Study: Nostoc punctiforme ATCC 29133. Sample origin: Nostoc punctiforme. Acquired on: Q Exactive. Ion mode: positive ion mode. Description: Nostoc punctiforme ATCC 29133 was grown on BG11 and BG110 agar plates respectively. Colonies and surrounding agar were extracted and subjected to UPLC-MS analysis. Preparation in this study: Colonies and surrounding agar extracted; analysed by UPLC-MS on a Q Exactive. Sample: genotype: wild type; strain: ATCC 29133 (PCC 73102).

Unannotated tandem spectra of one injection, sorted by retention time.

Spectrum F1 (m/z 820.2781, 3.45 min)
mz,intensity
127.039,24
145.050,78
146.053,4
163.060,21
271.082,4
289.091,8
325.113,100
326.117,14
487.167,5
761.231,3

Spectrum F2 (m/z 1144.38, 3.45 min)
mz,intensity
163.060,6
271.080,3
289.092,7
325.113,100
326.117,12
487.167,11
1085.338,6
1085.836,4

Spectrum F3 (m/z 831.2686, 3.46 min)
mz,intensity
127.039,23
145.050,64
163.060,23
185.042,62
325.113,100
326.116,14
347.094,54
365.106,8
509.149,32
671.205,30

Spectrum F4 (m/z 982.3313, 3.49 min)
mz,intensity
145.050,50
146.053,3
163.060,10
289.092,7
325.113,100
326.116,12
487.167,11
923.287,5
923.790,4
924.286,3

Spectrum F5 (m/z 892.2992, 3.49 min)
mz,intensity
127.039,26
145.050,69
146.053,3
163.060,16
271.081,3
289.092,8
325.113,100
326.115,14
487.166,6

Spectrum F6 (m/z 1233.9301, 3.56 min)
mz,intensity
289.091,7
325.113,100
326.116,11
487.167,22

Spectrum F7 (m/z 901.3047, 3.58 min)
mz,intensity
127.039,18
145.050,58
163.060,18
289.092,6
325.113,100
326.117,12
487.167,6

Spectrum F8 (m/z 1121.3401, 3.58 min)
mz,intensity
104.864,3
145.050,6
325.114,14
381.099,3
509.147,6
594.235,3
635.179,16
815.243,5
941.271,4
1121.340,100

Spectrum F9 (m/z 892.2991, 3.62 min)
mz,intensity
127.039,23
145.050,69
163.060,17
289.089,4
307.100,4
325.113,100
325.150,5
326.117,11
565.297,4
653.191,5

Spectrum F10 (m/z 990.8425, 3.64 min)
mz,intensity
145.050,40
163.060,9
180.087,6
289.092,9
325.113,100
326.115,13
342.139,7
487.165,11
653.192,4

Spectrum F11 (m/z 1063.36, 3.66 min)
mz,intensity
163.060,8
271.081,3
289.092,7
325.113,100
326.116,11
487.167,13

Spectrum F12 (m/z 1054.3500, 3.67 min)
mz,intensity
145.050,46
163.060,10
289.092,11
325.113,100
326.117,11
487.164,15
493.153,7
653.190,3
